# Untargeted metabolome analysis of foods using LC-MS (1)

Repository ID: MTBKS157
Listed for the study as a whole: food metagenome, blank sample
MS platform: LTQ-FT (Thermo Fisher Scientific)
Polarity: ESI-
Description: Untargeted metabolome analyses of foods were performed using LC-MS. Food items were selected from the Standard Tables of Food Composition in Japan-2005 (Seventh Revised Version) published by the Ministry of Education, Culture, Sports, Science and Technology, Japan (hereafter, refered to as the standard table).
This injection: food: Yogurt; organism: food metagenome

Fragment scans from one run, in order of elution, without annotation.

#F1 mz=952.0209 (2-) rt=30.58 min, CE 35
650.5236:47 790.4654:23 872.5227:25 890.3371:79 892.5270:144 893.5048:55 894.7373:31 899.0784:44 899.7192:53 912.2792:192 921.4044:999 930.2765:289 931.3828:38 933.9819:72 934.5965:112 935.2663:29 943.0464:22 993.5093:124 994.6689:52

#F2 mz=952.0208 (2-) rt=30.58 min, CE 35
650.5467:67 790.5175:26 872.6804:30 887.3985:29 890.1079:64 892.5694:165 893.6396:23 894.5540:48 899.1293:82 905.5984:26 907.9554:23 912.0106:161 921.1238:999 930.1983:283 931.4459:28 934.2286:173 935.0947:25 975.4954:23 993.5583:159 1771.8065:27

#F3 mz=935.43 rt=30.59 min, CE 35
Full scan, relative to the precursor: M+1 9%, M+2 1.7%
846.4276:40 847.5283:81 873.4727:23 889.6842:88 890.4800:370 891.4514:999

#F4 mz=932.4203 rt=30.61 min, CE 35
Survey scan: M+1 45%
845.4963:71 846.5780:33 889.3832:999 890.4150:355

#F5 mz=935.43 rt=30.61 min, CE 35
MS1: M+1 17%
846.6677:26 847.6052:80 873.4561:30 889.6066:55 890.6326:238 891.4810:999

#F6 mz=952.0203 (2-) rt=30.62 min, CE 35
650.6075:41 790.4273:29 850.8666:21 872.8463:34 890.2175:53 892.5493:148 893.6645:65 894.5468:36 899.2822:106 905.4240:23 907.9709:24 908.6898:21 912.2838:222 913.1486:30 921.2966:999 922.1575:63 930.3576:305 931.3871:40 932.3707:25 934.4316:163 935.1318:26 943.1044:31 975.4077:26 993.4922:172 994.5276:43

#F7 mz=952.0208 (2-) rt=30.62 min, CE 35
507.3741:20 650.5411:54 834.5372:33 872.6830:37 890.0932:65 892.4973:197 894.4379:22 899.2637:127 905.4639:46 911.9906:124 912.6317:35 921.1402:999 930.1381:249 931.3375:45 934.1064:185 935.0175:23 993.4548:174 994.5129:27

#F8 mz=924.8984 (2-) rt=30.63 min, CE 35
290.0906:25 742.4272:39 748.3643:24 757.4001:220 764.4648:43 770.5986:32 779.4236:999 880.9373:20 885.4274:49 893.9749:157 902.9454:49 907.0587:23 915.9680:57 1268.6449:28 1559.6991:305

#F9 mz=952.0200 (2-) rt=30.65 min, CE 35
650.5242:73 790.3994:28 834.4523:23 872.7211:40 888.3611:27 889.9338:43 890.6022:32 892.5204:165 893.6409:64 894.8130:40 899.3259:150 905.5562:27 908.2105:37 912.2886:168 921.3044:999 922.1253:54 930.3141:398 931.3766:26 933.9966:99 934.8026:126 942.9937:36 975.3716:32 993.5314:153 994.4908:73 1771.9978:24

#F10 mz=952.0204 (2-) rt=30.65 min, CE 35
650.4553:67 790.4898:30 834.4609:26 850.5551:27 872.8118:32 890.1890:65 892.5347:165 894.6357:47 899.0436:88 899.6931:22 905.5659:28 908.1193:32 912.1171:209 913.4947:21 921.1701:999 930.1724:331 931.4373:33 934.1963:229 975.4502:26 993.4874:208 994.5416:23 1771.7546:20

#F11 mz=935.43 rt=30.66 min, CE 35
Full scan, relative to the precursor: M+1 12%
846.4761:26 847.5422:93 873.5346:21 889.4059:55 890.6187:324 891.4623:999

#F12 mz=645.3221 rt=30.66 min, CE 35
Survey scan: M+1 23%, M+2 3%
571.4823:41 601.3655:999 615.4550:32 627.3813:34

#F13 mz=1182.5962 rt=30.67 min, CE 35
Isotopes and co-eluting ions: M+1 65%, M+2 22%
1068.6582:47 1104.6042:56 1121.6202:96 1122.6023:34 1139.5913:26 1147.7712:33 1148.6040:251 1149.6453:50 1165.5497:999 1166.5502:268

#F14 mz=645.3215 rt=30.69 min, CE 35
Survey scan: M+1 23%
571.4598:42 601.3669:999 615.4413:31 627.3777:35

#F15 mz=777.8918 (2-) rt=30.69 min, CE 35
355.3259:52 498.9438:83 518.4095:117 536.2375:79 582.2861:640 583.4149:114 600.2710:270 601.3781:65 629.1371:180 657.4161:186 658.3738:50 671.4171:53 696.0164:72 705.0067:201 725.3134:85 737.3246:175 738.0765:144 745.9963:999 746.6288:473 757.1552:280 760.4484:59 761.1732:47 769.5707:81 849.6685:51 938.5530:63 955.6182:786 956.5989:287 1411.6082:65

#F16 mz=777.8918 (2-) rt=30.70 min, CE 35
355.3280:39 397.3284:34 518.4173:72 536.3548:48 582.3097:420 583.3403:97 600.2617:176 601.2980:41 629.0729:147 657.4236:138 671.5367:35 705.2244:109 724.9279:32 725.6376:52 737.3052:89 738.0394:118 746.2351:999 747.1164:125 757.1274:148 769.4208:170 770.1880:32 849.4823:60 896.6303:34 938.3243:37 939.6351:33 955.5796:482 956.6204:205 957.5370:58

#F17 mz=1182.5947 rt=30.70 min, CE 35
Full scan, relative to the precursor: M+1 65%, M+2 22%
1068.6727:51 1104.6270:42 1121.5703:96 1122.6365:26 1139.6278:27 1148.4824:265 1149.5970:51 1165.5934:999 1166.5822:246

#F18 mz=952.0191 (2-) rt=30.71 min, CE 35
650.5500:64 651.5914:22 747.4375:27 790.6761:20 841.8577:21 887.3934:30 888.5786:22 890.0305:62 890.8754:48 892.5884:189 893.5583:81 894.7666:68 899.3696:128 900.1349:58 905.5288:32 908.2864:37 912.3195:277 913.3129:63 921.0842:623 921.7613:999 930.2946:370 931.1872:136 934.3020:325 935.1931:113 943.1540:110 975.5231:30 993.4550:149 994.5505:95

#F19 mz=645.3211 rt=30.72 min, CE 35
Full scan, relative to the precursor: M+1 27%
571.4373:43 601.3608:999 615.3760:32 627.3554:36

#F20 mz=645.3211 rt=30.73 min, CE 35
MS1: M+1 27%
571.4415:38 601.4183:999 602.3538:309 615.3770:32 627.4055:29

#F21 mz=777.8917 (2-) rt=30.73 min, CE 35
355.2891:32 498.8198:29 518.3380:108 536.4507:40 582.3098:403 583.3656:61 600.3395:143 620.1771:32 628.8803:77 629.4885:43 657.3814:106 696.0800:43 704.9496:83 705.6060:68 724.9902:46 737.4039:92 738.0452:69 746.2143:999 756.9581:186 757.6072:43 760.7119:48 769.4872:74 896.5571:29 938.6821:53 955.5257:559 956.6421:216 1410.7812:30 1411.7043:30

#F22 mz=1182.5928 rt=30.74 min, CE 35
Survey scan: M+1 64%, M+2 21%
1068.4806:62 1104.6042:52 1121.5886:95 1122.6937:33 1139.4948:32 1148.4857:258 1149.5974:64 1165.6141:999 1166.5681:300

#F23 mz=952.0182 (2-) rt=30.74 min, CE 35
650.5472:75 651.5460:26 790.5520:30 834.5593:23 872.8406:48 887.6016:24 889.9956:38 890.7507:53 892.5560:204 893.5425:68 894.7692:105 899.0840:74 899.7814:102 905.4715:24 908.1746:24 912.3295:290 913.2681:89 921.1016:702 921.8409:999 930.4025:468 931.3105:85 932.4807:25 934.2251:332 935.1070:115 943.2410:135 993.5119:205 994.5864:105 995.6376:22

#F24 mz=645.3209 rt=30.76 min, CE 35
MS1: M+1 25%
571.4825:29 601.4070:999 602.3704:446 615.3427:31 627.4129:29

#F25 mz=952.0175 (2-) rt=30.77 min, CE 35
650.5179:74 651.6695:29 790.4613:38 834.4989:35 850.8716:27 872.9902:55 889.9023:30 890.5414:66 892.5998:203 893.5748:114 894.8332:82 899.0963:64 899.8512:85 907.9958:27 912.0001:125 912.7391:233 921.0753:670 921.7621:999 930.3433:425 931.2477:126 932.5885:35 934.2563:286 935.0906:110 943.1940:154 975.4315:37 993.4720:220 994.5586:106 995.5801:21

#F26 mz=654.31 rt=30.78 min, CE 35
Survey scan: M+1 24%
222.1349:46 240.1233:69 337.2574:59 355.3359:70 393.4412:21 452.2232:99 470.3028:451 503.1908:40 521.2997:33 522.2863:36 539.4277:372 606.4647:32 618.4053:48 619.3209:30 624.1089:43 636.3952:999 637.3105:187

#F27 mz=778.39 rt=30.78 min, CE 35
355.2262:26 397.3338:25 499.1309:49 518.3202:94 536.3414:61 557.3715:28 582.3162:454 583.3966:126 597.1344:28 600.3862:219 601.3583:37 617.4251:41 620.0602:43 629.1219:158 657.4879:106 658.5421:29 671.4437:43 696.2274:28 705.1003:205 725.1808:73 737.3496:100 738.1970:63 746.2205:999 747.1057:136 757.1827:182 760.7728:57 769.3809:144 770.1472:38

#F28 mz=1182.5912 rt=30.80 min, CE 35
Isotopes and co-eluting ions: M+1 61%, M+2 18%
1067.6843:67 1102.6433:20 1103.6672:70 1120.6267:129 1138.6639:34 1147.5005:310 1164.5723:999 1165.6011:58

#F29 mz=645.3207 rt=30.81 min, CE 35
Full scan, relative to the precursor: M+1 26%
571.4925:33 601.3890:999 602.3830:332 615.3480:32 627.3653:33

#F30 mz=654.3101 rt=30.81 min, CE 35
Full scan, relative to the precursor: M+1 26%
222.1199:47 240.2109:88 337.2476:81 355.2677:66 452.3734:91 470.4138:500 503.3144:50 521.3866:22 522.3040:73 539.4391:364 606.3483:22 618.2756:44 624.3760:39 636.3793:999 637.4283:264

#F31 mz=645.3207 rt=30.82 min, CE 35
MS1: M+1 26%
572.4322:40 573.4134:22 601.4792:130 602.3822:999 603.3777:627 616.3636:33 628.4305:35

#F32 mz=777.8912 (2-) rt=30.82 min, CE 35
397.4258:31 518.3292:68 536.2726:44 582.3367:352 583.4337:103 597.1992:35 600.3384:111 601.2187:42 629.1557:113 630.0661:31 657.6042:92 671.4332:35 705.1546:152 725.1177:34 737.2729:58 737.9589:72 738.6240:39 746.1923:999 747.0683:123 757.0255:72 757.8211:74 760.5820:56 761.4447:32 769.3703:122 770.0692:40 955.5433:452 956.5986:258 957.6697:48

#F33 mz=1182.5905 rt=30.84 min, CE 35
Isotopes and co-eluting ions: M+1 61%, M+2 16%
1067.6558:63 1103.6517:78 1120.6205:132 1138.6763:23 1146.7981:45 1147.5592:239 1164.5472:999 1165.5958:51

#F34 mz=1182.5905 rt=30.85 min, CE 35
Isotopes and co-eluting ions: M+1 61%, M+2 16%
1067.5510:61 1068.6786:25 1103.5817:63 1104.5820:31 1120.5308:100 1121.6064:51 1138.6401:29 1146.8522:25 1147.5859:236 1148.5347:130 1164.5676:999 1165.5721:481 1166.4377:31

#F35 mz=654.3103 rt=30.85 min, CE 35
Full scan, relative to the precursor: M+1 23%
222.0910:36 240.2243:87 337.1888:49 355.3206:68 452.3151:104 453.3278:21 470.3601:484 503.3157:62 521.3036:32 522.2875:42 539.4338:313 618.2480:65 624.3021:53 636.3793:999 637.4278:205

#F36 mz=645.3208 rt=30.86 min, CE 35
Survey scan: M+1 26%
572.4446:31 601.4841:111 602.3848:999 603.3878:396 616.4550:28 628.4046:31

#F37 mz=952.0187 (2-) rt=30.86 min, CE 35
650.5153:27 651.5364:23 873.0009:31 890.5497:35 891.2064:30 892.5632:96 893.6037:103 895.2354:50 899.8568:89 912.8131:207 913.6730:27 921.8431:999 922.6205:117 930.5493:169 931.2680:174 934.8044:218 935.6948:65 943.5583:90 993.4797:72 994.4626:87 995.5786:38

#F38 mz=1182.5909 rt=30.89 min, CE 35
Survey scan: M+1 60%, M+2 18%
1067.6483:55 1102.4739:25 1103.6377:73 1120.5630:123 1138.7113:22 1147.5001:289 1164.5256:999 1165.5497:50

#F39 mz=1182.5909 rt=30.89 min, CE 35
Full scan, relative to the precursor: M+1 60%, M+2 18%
1067.6738:61 1103.6113:54 1104.6195:25 1120.6188:101 1121.6340:56 1138.6021:39 1147.0162:48 1147.6875:245 1148.6584:103 1164.6166:999 1165.5732:423

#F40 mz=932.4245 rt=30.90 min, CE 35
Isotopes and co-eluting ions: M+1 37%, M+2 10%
759.4467:22 844.4101:101 888.4147:999

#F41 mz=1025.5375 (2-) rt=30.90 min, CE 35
797.4778:156 798.5780:41 834.4946:36 894.4449:34 913.5470:38 931.5555:55 946.0490:35 949.5027:81 962.8508:153 963.9376:34 968.0125:28 971.6052:41 972.6610:73 975.4661:60 976.4152:26 984.5781:282 985.2666:367 986.0813:146 992.9580:28 993.7336:572 994.7966:999 1003.8076:280 1007.7917:358 1008.6504:49 1039.4983:155 1040.5634:48 1138.5066:27 1927.9989:31

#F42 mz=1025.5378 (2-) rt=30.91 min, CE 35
733.6620:24 790.5583:25 797.4955:203 834.4098:22 894.5366:35 913.5037:42 914.4766:24 931.4690:34 940.5604:26 949.4772:97 953.5406:24 962.5735:83 963.6808:90 968.1252:53 971.5491:60 972.5427:76 975.4392:77 984.6346:561 985.5359:277 993.5696:602 994.6071:999 1003.5372:211 1007.6599:327 1008.6660:42 1039.4982:170 1040.5349:24 1901.7552:30

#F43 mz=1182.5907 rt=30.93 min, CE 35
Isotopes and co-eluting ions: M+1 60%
1067.5574:54 1068.5129:23 1103.5743:64 1104.5521:26 1120.6270:116 1121.6111:51 1138.5919:29 1146.5146:22 1147.5588:257 1148.5442:102 1164.5513:999 1165.5741:439

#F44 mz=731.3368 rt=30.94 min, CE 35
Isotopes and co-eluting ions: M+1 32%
307.1600:33 465.3502:28 528.3767:22 540.3792:29 558.3991:287 572.3588:32 584.3500:45 602.4188:288 657.4335:62 669.4678:90 687.4588:999 701.4255:139 712.6796:47 713.5103:126

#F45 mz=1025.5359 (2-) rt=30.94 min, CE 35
733.6679:28 790.5062:30 797.4916:150 798.5399:42 894.5533:30 931.4431:25 937.3599:22 946.3589:26 949.4922:56 962.8999:146 963.8813:38 968.0029:21 971.9980:57 972.9683:48 975.5569:65 984.5503:237 985.2908:320 986.1459:119 993.7085:536 994.7600:999 1003.7933:248 1007.8361:362 1008.6790:27 1039.5598:140 1040.6444:38 1997.5909:100

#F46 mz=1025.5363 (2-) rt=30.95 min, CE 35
733.6514:29 790.3267:43 797.6139:184 798.4519:21 834.4100:31 894.4618:55 913.5519:22 931.6145:37 946.1584:22 949.4998:99 962.7197:173 963.6951:45 968.0446:44 971.7875:32 972.6129:81 975.4531:89 981.5638:23 984.6519:523 985.6375:259 993.5245:605 994.6583:999 1003.5967:239 1007.7139:413 1039.5438:234

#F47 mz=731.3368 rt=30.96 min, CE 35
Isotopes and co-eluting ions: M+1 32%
277.2787:29 307.1784:44 540.3214:26 558.3753:245 559.3814:100 572.4118:22 584.3522:43 602.3793:323 603.4172:82 657.3751:62 658.3721:26 669.3347:87 670.4891:40 687.4271:999 688.4311:351 701.4236:146 702.4744:50 713.4049:168 714.3831:80

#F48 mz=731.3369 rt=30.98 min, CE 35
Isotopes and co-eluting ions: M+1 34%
277.2750:22 307.1952:41 465.2709:24 528.3523:33 540.4102:34 558.3669:294 572.3819:35 584.3649:47 602.3199:328 657.3389:70 669.3516:107 687.3816:999 701.4475:157 712.6276:57 713.5308:133

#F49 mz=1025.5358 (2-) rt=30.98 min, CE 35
790.5277:22 797.5105:167 798.5347:36 894.5328:27 931.5231:43 932.4840:21 946.0792:32 949.4958:69 962.7811:85 963.9446:62 968.3391:44 971.7150:44 972.8588:79 975.5194:55 976.4718:38 982.0422:27 984.8818:439 985.7527:269 986.6136:24 993.7095:486 994.7860:999 995.6738:28 1003.8743:205 1007.8542:351 1008.6935:31 1039.5427:112 1040.5975:53

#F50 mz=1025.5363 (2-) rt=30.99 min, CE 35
733.5806:21 790.5398:30 797.5001:159 834.4452:26 894.4813:28 931.5012:45 945.9749:30 949.4589:84 962.5728:78 963.5703:32 968.2705:28 971.4818:40 972.6151:79 975.6056:68 984.6527:452 985.5496:208 986.2240:24 993.5610:491 994.6680:999 1003.6021:225 1007.6606:298 1008.7493:28 1039.6191:157 1959.8102:97

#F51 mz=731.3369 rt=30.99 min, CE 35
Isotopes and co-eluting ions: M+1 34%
307.1661:46 465.3298:25 540.3430:33 558.3640:239 559.3872:86 584.3712:47 602.3812:337 603.3871:81 657.4385:47 658.4436:21 669.3976:85 670.4579:48 687.3769:999 688.4864:350 701.3953:145 702.4921:46 713.4402:150 714.3823:56
